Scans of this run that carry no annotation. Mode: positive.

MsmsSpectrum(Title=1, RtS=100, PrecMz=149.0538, msms=[
    (105.020,7),
    (105.033,14),
    (149.058,100)
])

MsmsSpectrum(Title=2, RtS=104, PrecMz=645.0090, msms=[
    (179.066,30),
    (337.102,39),
    (391.918,19),
    (409.069,24),
    (428.917,28),
    (442.902,33),
    (445.944,23),
    (451.429,32),
    (492.140,19),
    (507.348,33),
    (531.002,45),
    (543.820,26),
    (555.729,19),
    (571.096,26),
    (645.011,100)
])

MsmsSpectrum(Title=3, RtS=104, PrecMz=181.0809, msms=[
    (98.944,6),
    (113.956,5),
    (115.945,9),
    (123.043,9),
    (125.051,8),
    (130.959,8),
    (139.036,8),
    (141.958,16),
    (146.994,9),
    (156.972,10),
    (159.965,62),
    (161.061,7),
    (161.970,9),
    (163.039,10),
    (167.059,8),
    (176.207,6),
    (181.081,100)
])

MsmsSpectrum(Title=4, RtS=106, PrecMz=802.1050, msms=[
    (181.082,100),
    (182.051,3),
    (182.085,11),
    (183.098,14),
    (233.081,3),
    (430.897,3),
    (456.057,4),
    (559.032,3),
    (592.058,4),
    (628.509,3),
    (638.480,3),
    (644.015,15),
    (645.002,5),
    (645.887,3),
    (671.882,3),
    (678.639,4),
    (705.983,3),
    (754.979,4)
])

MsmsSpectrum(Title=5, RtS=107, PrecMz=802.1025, msms=[
    (181.082,100),
    (182.084,22),
    (183.096,14),
    (184.103,3),
    (259.997,3),
    (283.077,2),
    (351.051,3),
    (367.098,3),
    (460.932,3),
    (520.956,3),
    (544.907,3),
    (611.209,3),
    (622.005,3),
    (644.011,9),
    (658.964,3),
    (662.976,3),
    (690.975,3),
    (736.408,3)
])

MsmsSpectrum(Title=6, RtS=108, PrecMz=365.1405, msms=[
    (151.100,4),
    (181.082,4),
    (209.064,5),
    (209.091,3),
    (222.017,4),
    (243.099,5),
    (248.987,3),
    (260.965,5),
    (349.087,3),
    (350.203,4),
    (362.217,3),
    (365.137,100)
])

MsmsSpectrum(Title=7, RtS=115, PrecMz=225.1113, msms=[
    (95.083,8),
    (99.079,7),
    (123.117,8),
    (126.953,6),
    (140.085,6),
    (159.966,5),
    (176.990,6),
    (185.041,7),
    (185.121,7),
    (187.971,6),
    (200.962,6),
    (202.974,6),
    (207.099,6),
    (208.991,7),
    (212.054,8),
    (213.028,10),
    (221.902,6),
    (225.110,100)
])

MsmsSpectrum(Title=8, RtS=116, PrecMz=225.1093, msms=[
    (158.000,5),
    (158.055,6),
    (158.996,6),
    (165.117,6),
    (165.163,4),
    (167.108,5),
    (179.048,8),
    (184.964,11),
    (207.055,4),
    (215.085,5),
    (225.109,100)
])

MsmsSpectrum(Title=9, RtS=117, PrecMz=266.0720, msms=[
    (195.947,53),
    (201.917,62),
    (212.069,100),
    (221.125,75),
    (230.931,50),
    (249.137,66)
])

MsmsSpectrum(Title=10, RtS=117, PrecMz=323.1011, msms=[
    (80.044,11),
    (153.087,12),
    (163.027,12),
    (164.029,9),
    (181.035,10),
    (193.980,9),
    (204.042,8),
    (208.031,8),
    (234.976,9),
    (251.083,12),
    (260.058,11),
    (265.067,15),
    (277.097,100),
    (278.100,9),
    (285.108,9),
    (291.093,10),
    (296.108,9),
    (304.966,9)
])

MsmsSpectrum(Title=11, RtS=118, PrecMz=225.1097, msms=[
    (100.106,5),
    (113.960,7),
    (122.959,4),
    (124.038,5),
    (130.921,5),
    (131.083,4),
    (156.970,5),
    (163.089,5),
    (171.047,7),
    (173.046,5),
    (179.007,8),
    (182.949,4),
    (191.026,6),
    (196.951,4),
    (207.101,9),
    (209.045,4),
    (209.156,5),
    (225.110,100)
])

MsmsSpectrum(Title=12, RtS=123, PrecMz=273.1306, msms=[
    (118.084,7),
    (128.942,4),
    (129.065,6),
    (157.965,6),
    (187.024,6),
    (197.010,4),
    (207.071,6),
    (212.924,7),
    (213.086,6),
    (215.091,30),
    (217.062,6),
    (226.946,4),
    (246.995,5),
    (256.038,5),
    (261.098,5),
    (273.132,100)
])

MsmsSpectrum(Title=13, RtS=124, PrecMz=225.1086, msms=[
    (84.955,2),
    (126.054,4),
    (127.074,2),
    (153.050,2),
    (159.965,2),
    (166.971,2),
    (167.031,2),
    (179.065,2),
    (184.971,3),
    (193.043,3),
    (194.994,2),
    (202.981,2),
    (207.103,2),
    (210.045,2),
    (215.105,2),
    (218.970,2),
    (223.093,4),
    (225.108,100)
])

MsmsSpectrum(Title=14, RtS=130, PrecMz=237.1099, msms=[
    (105.031,7),
    (151.038,7),
    (167.068,9),
    (177.000,6),
    (183.910,5),
    (192.035,11),
    (203.107,5),
    (206.071,11),
    (212.983,6),
    (213.915,5),
    (225.070,7),
    (235.052,7),
    (237.109,100)
])

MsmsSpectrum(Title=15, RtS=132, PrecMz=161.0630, msms=[
    (90.944,3),
    (97.985,5),
    (114.959,3),
    (116.968,3),
    (117.035,4),
    (126.042,5),
    (131.976,3),
    (132.042,4),
    (139.049,16),
    (141.946,4),
    (147.045,4),
    (147.963,2),
    (148.054,8),
    (153.955,4),
    (158.058,3),
    (161.063,100)
])

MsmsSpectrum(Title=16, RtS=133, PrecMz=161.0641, msms=[
    (120.030,7),
    (126.044,6),
    (127.871,4),
    (128.948,4),
    (130.967,6),
    (131.972,6),
    (139.035,7),
    (139.047,7),
    (140.044,6),
    (142.949,6),
    (148.054,13),
    (161.063,100)
])

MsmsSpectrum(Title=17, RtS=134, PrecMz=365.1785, msms=[
    (154.091,3),
    (161.021,3),
    (169.045,3),
    (181.063,3),
    (192.073,3),
    (243.099,3),
    (274.092,3),
    (279.779,4),
    (282.078,3),
    (293.076,3),
    (299.096,3),
    (301.322,3),
    (307.058,3),
    (345.098,3),
    (347.168,45),
    (348.172,8),
    (363.164,5),
    (365.179,100)
])

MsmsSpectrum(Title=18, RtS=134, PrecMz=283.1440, msms=[
    (99.038,28),
    (127.031,32),
    (133.085,39),
    (169.057,29),
    (177.111,37),
    (180.039,30),
    (185.077,33),
    (193.057,41),
    (221.117,40),
    (223.092,38),
    (228.034,35),
    (230.022,33),
    (265.149,29),
    (266.113,32),
    (267.158,87),
    (268.159,55),
    (272.972,35),
    (281.138,100)
])

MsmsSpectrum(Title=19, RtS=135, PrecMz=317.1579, msms=[
    (95.044,6),
    (105.028,6),
    (148.058,6),
    (149.058,100),
    (150.063,23),
    (183.095,6),
    (197.076,5),
    (201.149,11),
    (211.061,5),
    (252.058,5),
    (259.117,44),
    (259.159,6),
    (260.111,10),
    (264.078,6),
    (292.114,6),
    (314.919,5),
    (315.136,8),
    (317.157,98)
])

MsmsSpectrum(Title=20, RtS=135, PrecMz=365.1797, msms=[
    (162.035,5),
    (177.053,5),
    (183.095,9),
    (185.107,5),
    (187.116,5),
    (219.133,5),
    (233.084,7),
    (265.042,5),
    (266.142,8),
    (275.162,10),
    (277.084,12),
    (287.018,5),
    (292.099,6),
    (343.044,5),
    (347.170,42),
    (363.137,7),
    (363.166,11),
    (365.180,100)
])

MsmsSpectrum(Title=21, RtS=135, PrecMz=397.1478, msms=[
    (83.085,3),
    (115.955,4),
    (193.087,3),
    (195.068,4),
    (225.064,4),
    (234.089,7),
    (235.102,8),
    (241.139,4),
    (246.078,3),
    (249.042,4),
    (291.085,6),
    (317.027,4),
    (337.104,10),
    (341.138,4),
    (366.999,4),
    (368.114,4),
    (377.011,4),
    (397.145,100)
])

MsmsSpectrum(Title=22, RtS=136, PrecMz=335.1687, msms=[
    (126.043,11),
    (137.051,17),
    (138.061,13),
    (167.070,50),
    (168.056,12),
    (168.074,20),
    (181.058,12),
    (206.972,10),
    (212.061,10),
    (219.042,11),
    (261.038,11),
    (267.064,16),
    (271.084,11),
    (297.170,12),
    (303.140,68),
    (319.075,10),
    (333.122,10),
    (335.167,100)
])

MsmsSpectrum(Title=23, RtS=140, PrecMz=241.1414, msms=[
    (95.050,6),
    (95.088,4),
    (105.029,4),
    (141.957,5),
    (153.091,5),
    (163.076,5),
    (167.105,7),
    (169.049,8),
    (183.095,6),
    (193.083,6),
    (195.063,4),
    (205.085,10),
    (211.035,5),
    (222.084,7),
    (222.135,6),
    (223.125,5),
    (224.172,6),
    (241.139,100)
])

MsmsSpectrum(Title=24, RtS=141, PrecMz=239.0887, msms=[
    (95.082,10),
    (105.031,13),
    (111.040,26),
    (122.045,14),
    (147.064,11),
    (147.113,15),
    (163.071,11),
    (163.107,10),
    (164.077,15),
    (165.122,10),
    (175.082,19),
    (181.054,17),
    (202.090,13),
    (221.110,10),
    (222.065,10),
    (226.032,11),
    (227.061,15),
    (239.091,100)
])

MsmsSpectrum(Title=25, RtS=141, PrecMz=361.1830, msms=[
    (93.069,8),
    (126.071,7),
    (163.067,9),
    (167.038,5),
    (197.118,5),
    (257.066,5),
    (276.121,6),
    (285.075,5),
    (302.923,4),
    (303.120,8),
    (303.141,32),
    (304.147,7),
    (312.001,5),
    (318.187,5),
    (318.216,4),
    (318.996,7),
    (326.077,5),
    (361.184,100)
])

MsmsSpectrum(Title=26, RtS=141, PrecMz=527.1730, msms=[
    (224.075,6),
    (227.090,7),
    (241.140,9),
    (251.127,19),
    (265.114,6),
    (271.064,6),
    (281.143,6),
    (282.010,6),
    (304.177,6),
    (323.154,6),
    (325.125,8),
    (327.099,6),
    (329.087,8),
    (348.114,6),
    (355.067,8),
    (465.174,13),
    (525.257,9),
    (527.173,100)
])

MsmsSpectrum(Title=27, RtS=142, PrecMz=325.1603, msms=[
    (95.045,8),
    (124.034,8),
    (136.918,8),
    (149.090,7),
    (157.943,8),
    (163.033,8),
    (181.043,13),
    (193.054,7),
    (205.095,9),
    (243.061,8),
    (249.104,10),
    (254.995,7),
    (263.128,7),
    (271.032,10),
    (279.075,8),
    (286.179,10),
    (323.151,63),
    (325.165,100)
])

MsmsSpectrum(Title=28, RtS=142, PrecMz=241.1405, msms=[
    (79.050,4),
    (85.065,4),
    (99.042,5),
    (111.044,4),
    (119.083,11),
    (125.039,4),
    (126.051,4),
    (139.074,5),
    (154.940,8),
    (165.092,4),
    (180.075,4),
    (202.080,4),
    (207.141,11),
    (209.084,5),
    (213.082,4),
    (222.082,4),
    (223.098,11),
    (241.140,100)
])

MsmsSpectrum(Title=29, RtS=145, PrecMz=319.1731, msms=[
    (108.040,4),
    (109.066,6),
    (150.058,5),
    (153.091,5),
    (175.110,6),
    (181.048,5),
    (201.015,5),
    (202.105,6),
    (221.971,6),
    (223.127,5),
    (249.189,5),
    (260.159,5),
    (261.071,5),
    (262.045,5),
    (270.045,5),
    (283.088,5),
    (299.132,5),
    (319.174,100)
])

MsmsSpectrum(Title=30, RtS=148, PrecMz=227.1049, msms=[
    (93.017,4),
    (99.041,4),
    (120.085,6),
    (149.056,4),
    (150.098,4),
    (155.108,4),
    (157.121,5),
    (183.079,11),
    (183.105,4),
    (195.028,5),
    (195.101,4),
    (197.074,4),
    (199.012,4),
    (205.092,12),
    (207.054,6),
    (209.111,6),
    (225.110,4),
    (227.103,100)
])

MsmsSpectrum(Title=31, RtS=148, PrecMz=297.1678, msms=[
    (108.088,4),
    (127.109,5),
    (133.062,4),
    (133.100,3),
    (141.067,3),
    (163.075,4),
    (165.098,3),
    (167.075,5),
    (182.080,4),
    (212.154,3),
    (215.094,3),
    (217.152,3),
    (272.063,3),
    (281.205,3),
    (289.089,3),
    (295.112,4),
    (295.154,5),
    (297.167,100)
])

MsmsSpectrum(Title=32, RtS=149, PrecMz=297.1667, msms=[
    (135.041,7),
    (136.042,6),
    (153.084,9),
    (166.130,8),
    (181.082,7),
    (219.031,7),
    (225.078,7),
    (236.003,7),
    (237.017,7),
    (240.049,7),
    (263.076,8),
    (280.136,13),
    (281.085,11),
    (281.106,9),
    (291.134,8),
    (295.116,12),
    (295.152,16),
    (297.166,100)
])

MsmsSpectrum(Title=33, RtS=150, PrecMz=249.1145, msms=[
    (83.076,2),
    (131.085,2),
    (148.046,3),
    (150.041,2),
    (157.084,3),
    (158.095,2),
    (161.062,4),
    (175.095,3),
    (189.042,3),
    (196.087,5),
    (198.096,2),
    (205.092,14),
    (207.051,3),
    (213.111,5),
    (227.104,12),
    (231.118,2),
    (233.073,2),
    (249.117,100)
])

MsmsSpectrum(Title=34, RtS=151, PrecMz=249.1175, msms=[
    (83.083,3),
    (129.070,5),
    (149.094,3),
    (167.103,6),
    (171.083,9),
    (173.061,4),
    (181.074,3),
    (187.081,5),
    (188.105,4),
    (189.086,3),
    (205.087,4),
    (208.104,3),
    (213.113,5),
    (217.028,4),
    (227.104,13),
    (231.099,11),
    (232.118,4),
    (249.114,100)
])

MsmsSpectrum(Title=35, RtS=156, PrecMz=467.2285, msms=[
    (153.126,5),
    (181.046,4),
    (235.094,4),
    (265.139,4),
    (267.155,5),
    (281.131,5),
    (288.071,4),
    (291.122,8),
    (305.114,4),
    (309.197,7),
    (340.175,4),
    (355.127,5),
    (371.096,5),
    (410.687,6),
    (449.221,4),
    (465.193,5),
    (465.244,4),
    (467.227,100)
])

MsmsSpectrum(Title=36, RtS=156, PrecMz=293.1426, msms=[
    (107.081,2),
    (167.100,2),
    (193.136,2),
    (196.086,2),
    (205.094,2),
    (207.057,2),
    (218.098,2),
    (231.033,2),
    (240.104,4),
    (241.050,2),
    (249.122,5),
    (251.080,4),
    (261.097,2),
    (271.133,21),
    (272.136,2),
    (277.095,2),
    (291.124,4),
    (293.144,100)
])

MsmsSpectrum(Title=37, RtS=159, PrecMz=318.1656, msms=[
    (87.039,3),
    (133.087,4),
    (149.061,16),
    (150.054,6),
    (151.036,11),
    (161.068,3),
    (177.053,10),
    (205.067,4),
    (209.058,3),
    (258.075,3),
    (270.200,3),
    (273.118,5),
    (280.139,12),
    (295.149,3),
    (311.117,3),
    (316.158,5),
    (316.221,3),
    (318.164,100)
])

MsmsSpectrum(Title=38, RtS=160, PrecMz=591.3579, msms=[
    (89.055,35),
    (107.068,8),
    (131.071,9),
    (133.083,100),
    (134.088,8),
    (177.109,65),
    (178.114,10),
    (191.067,9),
    (221.148,16),
    (251.118,9),
    (277.105,10),
    (281.137,8),
    (307.151,8),
    (310.193,9),
    (337.103,12),
    (337.165,8),
    (589.219,21),
    (591.364,74)
])

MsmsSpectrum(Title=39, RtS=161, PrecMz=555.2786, msms=[
    (131.049,4),
    (140.048,3),
    (181.048,100),
    (182.051,14),
    (187.070,4),
    (199.062,6),
    (213.114,3),
    (225.095,4),
    (267.148,5),
    (283.080,4),
    (297.166,3),
    (311.153,3),
    (325.096,6),
    (343.103,21),
    (358.139,3),
    (553.199,3),
    (553.277,4),
    (555.281,97)
])

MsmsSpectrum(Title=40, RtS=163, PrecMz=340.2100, msms=[
    (80.049,11),
    (89.056,62),
    (90.058,10),
    (102.064,24),
    (124.076,21),
    (133.083,100),
    (141.090,6),
    (155.097,37),
    (177.109,50),
    (181.050,6),
    (226.062,6),
    (235.108,6),
    (267.153,13),
    (319.092,8),
    (321.191,6),
    (338.105,31),
    (338.161,8),
    (338.195,6)
])

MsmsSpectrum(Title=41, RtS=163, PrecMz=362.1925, msms=[
    (89.053,1),
    (144.077,1),
    (163.073,2),
    (167.070,2),
    (181.048,1),
    (185.119,1),
    (215.109,1),
    (220.091,1),
    (229.120,1),
    (245.084,1),
    (245.138,1),
    (310.088,2),
    (317.094,1),
    (340.117,1),
    (352.222,1),
    (359.679,2),
    (360.189,8),
    (362.191,100)
])

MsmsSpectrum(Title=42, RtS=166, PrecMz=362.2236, msms=[
    (80.052,23),
    (89.056,100),
    (90.059,10),
    (91.061,7),
    (102.063,11),
    (129.078,7),
    (133.083,66),
    (155.099,23),
    (163.082,11),
    (164.102,7),
    (165.088,10),
    (169.044,8),
    (177.109,42),
    (199.126,11),
    (205.124,15),
    (221.129,13),
    (245.192,7),
    (331.068,10)
])

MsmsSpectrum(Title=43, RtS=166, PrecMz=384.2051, msms=[
    (133.083,3),
    (134.089,2),
    (145.096,2),
    (147.096,2),
    (153.085,2),
    (221.173,2),
    (223.126,2),
    (236.074,2),
    (243.116,2),
    (267.142,2),
    (307.151,3),
    (327.112,2),
    (348.410,2),
    (374.095,2),
    (381.697,6),
    (382.185,4),
    (382.229,3),
    (384.205,100)
])

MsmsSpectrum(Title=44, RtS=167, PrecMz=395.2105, msms=[
    (89.054,21),
    (102.063,4),
    (133.082,20),
    (144.076,24),
    (166.088,11),
    (175.099,2),
    (177.113,10),
    (188.103,13),
    (199.122,5),
    (210.115,3),
    (221.135,6),
    (232.130,3),
    (233.089,2),
    (265.174,2),
    (347.168,2),
    (349.193,2),
    (393.182,6),
    (395.205,100)
])

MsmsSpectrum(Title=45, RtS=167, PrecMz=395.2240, msms=[
    (89.057,100),
    (90.059,15),
    (133.083,90),
    (134.083,11),
    (144.075,63),
    (166.087,80),
    (177.112,31),
    (188.101,38),
    (210.114,25),
    (211.096,22),
    (221.141,12),
    (232.130,25),
    (243.149,10),
    (254.145,25),
    (263.076,14),
    (317.111,11),
    (393.120,11),
    (393.190,50)
])

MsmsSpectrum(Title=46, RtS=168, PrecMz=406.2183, msms=[
    (133.083,2),
    (142.090,2),
    (144.074,2),
    (166.090,3),
    (167.069,5),
    (177.109,2),
    (188.102,3),
    (191.070,3),
    (192.078,3),
    (227.065,2),
    (239.100,2),
    (272.154,15),
    (273.148,3),
    (387.143,4),
    (395.231,4),
    (403.708,11),
    (404.197,10),
    (406.218,100)
])

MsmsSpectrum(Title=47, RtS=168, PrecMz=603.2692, msms=[
    (227.058,6),
    (245.070,13),
    (263.080,12),
    (415.165,100),
    (416.168,19),
    (417.166,7),
    (433.175,5),
    (434.178,3)
])

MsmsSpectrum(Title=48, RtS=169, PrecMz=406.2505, msms=[
    (80.049,32),
    (87.040,18),
    (89.056,92),
    (102.064,27),
    (111.071,10),
    (124.079,45),
    (133.083,100),
    (146.092,23),
    (155.099,71),
    (168.108,13),
    (177.113,77),
    (199.126,21),
    (207.137,11),
    (209.080,9),
    (221.136,25),
    (272.152,11),
    (389.190,9),
    (404.202,9)
])

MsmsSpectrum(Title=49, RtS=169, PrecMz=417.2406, msms=[
    (87.039,18),
    (89.055,81),
    (133.084,90),
    (144.075,80),
    (166.088,100),
    (177.110,37),
    (188.101,35),
    (196.105,16),
    (199.106,15),
    (221.136,20),
    (227.060,20),
    (245.071,29),
    (246.072,19),
    (261.145,14),
    (263.082,50),
    (269.083,15),
    (415.100,36),
    (415.159,44)
])

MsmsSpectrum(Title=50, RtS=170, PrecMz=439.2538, msms=[
    (89.056,67),
    (102.063,17),
    (122.062,8),
    (133.083,100),
    (144.075,62),
    (166.089,74),
    (177.111,26),
    (188.103,39),
    (199.125,22),
    (210.119,35),
    (232.131,17),
    (254.138,9),
    (271.163,8),
    (305.156,8),
    (436.733,10),
    (437.155,9),
    (437.188,11),
    (437.248,48)
])

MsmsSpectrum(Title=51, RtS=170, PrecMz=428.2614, msms=[
    (80.049,33),
    (87.041,14),
    (89.056,80),
    (90.057,11),
    (102.063,22),
    (124.078,27),
    (133.083,100),
    (134.084,10),
    (146.086,8),
    (155.098,47),
    (177.110,79),
    (199.123,11),
    (200.127,9),
    (221.133,13),
    (243.149,17),
    (425.248,8),
    (425.725,13),
    (426.252,15)
])

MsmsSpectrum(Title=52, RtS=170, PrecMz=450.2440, msms=[
    (87.038,1),
    (133.082,3),
    (144.075,2),
    (166.089,1),
    (177.112,1),
    (184.073,1),
    (188.104,1),
    (210.118,1),
    (254.141,1),
    (263.140,1),
    (281.075,1),
    (439.253,4),
    (439.759,1),
    (447.236,6),
    (447.741,5),
    (448.238,4),
    (448.275,1),
    (450.244,100)
])

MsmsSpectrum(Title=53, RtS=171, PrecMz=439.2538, msms=[
    (89.055,100),
    (102.070,17),
    (133.083,90),
    (144.076,75),
    (166.088,69),
    (177.111,30),
    (188.101,62),
    (199.089,18),
    (210.116,66),
    (221.143,28),
    (232.131,28),
    (254.132,16),
    (265.162,16),
    (273.107,18),
    (276.155,18),
    (437.165,20),
    (437.210,44),
    (437.245,79)
])

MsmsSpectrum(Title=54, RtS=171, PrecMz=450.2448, msms=[
    (111.084,1),
    (133.084,10),
    (133.110,2),
    (134.087,3),
    (153.089,2),
    (166.090,3),
    (177.112,1),
    (188.100,2),
    (191.130,1),
    (267.120,2),
    (329.056,2),
    (349.179,2),
    (377.120,2),
    (440.265,2),
    (447.235,3),
    (447.734,9),
    (448.232,3),
    (450.244,100)
])

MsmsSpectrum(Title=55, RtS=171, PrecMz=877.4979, msms=[
    (180.115,6),
    (305.140,6),
    (351.176,6),
    (353.233,21),
    (375.235,6),
    (404.161,6),
    (408.274,6),
    (532.367,6),
    (549.161,29),
    (608.356,7),
    (623.373,6),
    (696.915,6),
    (705.606,8),
    (708.816,7),
    (761.238,6),
    (767.112,8),
    (821.431,7),
    (877.496,100)
])

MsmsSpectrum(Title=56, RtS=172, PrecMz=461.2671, msms=[
    (89.056,96),
    (133.083,100),
    (134.087,11),
    (144.074,49),
    (166.090,82),
    (177.109,53),
    (188.103,82),
    (199.123,14),
    (210.117,29),
    (221.140,20),
    (232.129,23),
    (243.154,11),
    (254.140,8),
    (265.160,9),
    (267.094,10),
    (459.244,10),
    (459.328,7),
    (461.268,16)
])

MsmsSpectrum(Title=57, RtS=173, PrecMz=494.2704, msms=[
    (89.056,3),
    (133.085,2),
    (144.077,1),
    (151.038,5),
    (166.088,2),
    (169.048,3),
    (185.080,2),
    (188.106,2),
    (251.084,1),
    (283.151,2),
    (295.087,1),
    (483.276,1),
    (483.783,2),
    (484.279,2),
    (491.266,9),
    (491.762,3),
    (492.275,2),
    (494.271,100)
])

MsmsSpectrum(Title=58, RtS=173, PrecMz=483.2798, msms=[
    (89.055,91),
    (133.084,75),
    (144.076,100),
    (166.087,82),
    (175.096,18),
    (177.113,78),
    (188.102,47),
    (199.126,13),
    (210.114,39),
    (221.141,14),
    (232.125,46),
    (249.112,14),
    (265.169,15),
    (283.167,25),
    (480.255,16),
    (481.240,46),
    (481.276,54),
    (483.279,22)
])

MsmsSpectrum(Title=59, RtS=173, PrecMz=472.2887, msms=[
    (89.056,100),
    (102.061,27),
    (124.078,9),
    (133.083,82),
    (146.089,14),
    (155.097,42),
    (164.100,8),
    (177.113,69),
    (199.125,12),
    (221.116,10),
    (221.141,27),
    (243.148,13),
    (265.162,9),
    (283.159,20),
    (395.110,12),
    (400.893,8),
    (469.218,15),
    (469.251,15)
])

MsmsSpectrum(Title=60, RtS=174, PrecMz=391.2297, msms=[
    (125.060,2),
    (125.095,2),
    (131.051,2),
    (149.061,2),
    (166.083,3),
    (168.072,4),
    (184.821,2),
    (192.091,3),
    (268.116,3),
    (313.984,2),
    (316.082,3),
    (317.110,4),
    (351.091,2),
    (373.209,3),
    (375.169,2),
    (389.112,8),
    (389.196,4),
    (391.229,100)
])

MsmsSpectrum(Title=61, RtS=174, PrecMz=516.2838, msms=[
    (89.053,2),
    (131.068,1),
    (133.085,2),
    (144.077,2),
    (177.112,2),
    (188.100,2),
    (210.118,2),
    (232.124,1),
    (254.142,1),
    (276.156,1),
    (292.129,1),
    (408.161,1),
    (505.304,1),
    (513.278,8),
    (513.775,5),
    (514.267,1),
    (514.297,2),
    (516.284,100)
])

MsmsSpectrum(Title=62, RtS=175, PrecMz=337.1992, msms=[
    (133.081,2),
    (160.989,2),
    (193.156,3),
    (198.034,3),
    (213.108,3),
    (221.117,2),
    (228.947,3),
    (232.101,3),
    (237.058,3),
    (242.119,3),
    (260.052,3),
    (279.159,3),
    (305.072,2),
    (317.170,6),
    (318.141,2),
    (332.038,3),
    (335.178,24),
    (337.199,100)
])

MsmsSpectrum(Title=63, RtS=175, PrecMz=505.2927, msms=[
    (89.055,85),
    (133.084,100),
    (144.074,56),
    (166.089,60),
    (177.109,63),
    (188.101,57),
    (210.115,58),
    (221.139,14),
    (232.126,21),
    (233.076,22),
    (283.083,15),
    (285.066,13),
    (293.170,33),
    (295.048,23),
    (295.193,25),
    (313.054,27),
    (503.268,17),
    (505.299,22)
])

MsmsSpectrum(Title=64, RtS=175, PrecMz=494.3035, msms=[
    (133.081,44),
    (155.097,25),
    (177.111,41),
    (233.077,27),
    (239.088,15),
    (267.049,52),
    (283.088,18),
    (283.149,16),
    (285.022,44),
    (285.064,54),
    (301.097,100),
    (302.098,22),
    (303.029,77),
    (304.031,17),
    (305.038,19),
    (311.085,14),
    (319.105,17),
    (459.131,24)
])

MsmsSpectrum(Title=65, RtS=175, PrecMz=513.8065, msms=[
    (89.055,47),
    (124.079,37),
    (133.084,100),
    (144.076,13),
    (146.092,21),
    (155.096,54),
    (177.113,48),
    (199.124,28),
    (210.119,16),
    (221.133,16),
    (233.078,57),
    (265.010,17),
    (283.023,33),
    (300.991,39),
    (301.102,19),
    (302.991,24),
    (305.091,14),
    (305.131,27)
])

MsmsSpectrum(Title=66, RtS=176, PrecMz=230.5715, msms=[
    (100.991,2),
    (105.005,3),
    (105.030,100),
    (106.032,13),
    (145.015,10),
    (149.057,22),
    (150.060,14),
    (160.988,16),
    (161.993,2),
    (163.026,16),
    (178.999,20),
    (181.037,5),
    (197.013,37),
    (198.018,3),
    (207.054,17),
    (215.022,26),
    (225.065,12)
])

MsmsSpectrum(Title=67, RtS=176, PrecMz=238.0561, msms=[
    (81.029,9),
    (105.030,100),
    (106.030,11),
    (133.106,7),
    (145.096,7),
    (149.058,91),
    (150.060,14),
    (158.105,5),
    (179.002,5),
    (183.973,6),
    (198.990,8),
    (200.984,6),
    (212.988,7),
    (219.106,6),
    (220.998,10),
    (224.979,5),
    (229.095,11),
    (230.991,9)
])

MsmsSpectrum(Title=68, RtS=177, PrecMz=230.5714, msms=[
    (105.007,5),
    (105.030,100),
    (106.032,12),
    (145.015,15),
    (149.058,38),
    (150.061,18),
    (160.990,13),
    (163.026,25),
    (167.109,3),
    (179.000,25),
    (180.003,3),
    (181.034,10),
    (197.012,29),
    (198.024,3),
    (207.053,24),
    (208.057,5),
    (215.021,36),
    (225.065,18)
])

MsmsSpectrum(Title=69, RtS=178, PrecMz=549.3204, msms=[
    (89.055,20),
    (124.077,4),
    (133.083,14),
    (144.073,10),
    (166.088,8),
    (177.113,5),
    (188.102,8),
    (210.117,4),
    (233.078,14),
    (234.082,4),
    (279.123,4),
    (335.180,4),
    (337.104,100),
    (337.162,6),
    (337.192,6),
    (338.107,20),
    (339.134,4),
    (493.271,4)
])

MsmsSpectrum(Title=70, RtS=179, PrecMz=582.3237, msms=[
    (89.054,3),
    (133.083,5),
    (137.060,2),
    (199.122,3),
    (221.136,2),
    (232.129,2),
    (243.155,3),
    (267.158,4),
    (351.211,4),
    (421.153,4),
    (571.337,2),
    (572.337,3),
    (579.323,10),
    (579.360,6),
    (579.845,4),
    (580.315,3),
    (580.349,4),
    (582.323,100)
])

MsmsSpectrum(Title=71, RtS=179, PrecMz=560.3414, msms=[
    (89.056,87),
    (117.088,19),
    (133.083,98),
    (134.089,24),
    (155.098,29),
    (166.094,27),
    (177.115,100),
    (199.122,30),
    (221.139,56),
    (223.095,17),
    (283.201,16),
    (335.182,30),
    (349.163,25),
    (349.195,21),
    (351.176,81),
    (351.212,29),
    (557.262,21),
    (557.811,21)
])

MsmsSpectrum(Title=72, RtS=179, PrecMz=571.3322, msms=[
    (89.055,52),
    (127.108,18),
    (133.083,100),
    (166.092,39),
    (177.110,45),
    (181.046,21),
    (184.072,24),
    (188.105,30),
    (199.125,20),
    (210.118,21),
    (232.126,27),
    (233.076,21),
    (243.130,21),
    (297.157,18),
    (365.134,55),
    (568.300,21),
    (569.331,49),
    (571.338,43)
])

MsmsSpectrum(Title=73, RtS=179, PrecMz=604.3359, msms=[
    (89.057,2),
    (133.084,4),
    (144.073,3),
    (166.087,2),
    (177.108,2),
    (188.102,2),
    (232.128,2),
    (254.139,2),
    (337.109,2),
    (351.177,2),
    (365.134,2),
    (366.135,2),
    (593.343,5),
    (593.851,3),
    (601.322,7),
    (601.854,6),
    (602.360,5),
    (604.335,100)
])

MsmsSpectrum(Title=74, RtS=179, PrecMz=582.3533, msms=[
    (89.055,62),
    (124.075,14),
    (133.083,100),
    (146.092,15),
    (155.098,40),
    (177.110,67),
    (199.130,15),
    (219.125,18),
    (221.135,29),
    (243.153,34),
    (268.079,29),
    (293.132,13),
    (335.186,11),
    (375.188,12),
    (481.217,15),
    (579.264,13),
    (579.321,29),
    (580.351,18)
])

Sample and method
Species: Homo sapiens
Instrument: maXis
Clinical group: healthy
Material: skin
Dataset: DrugMetabolism
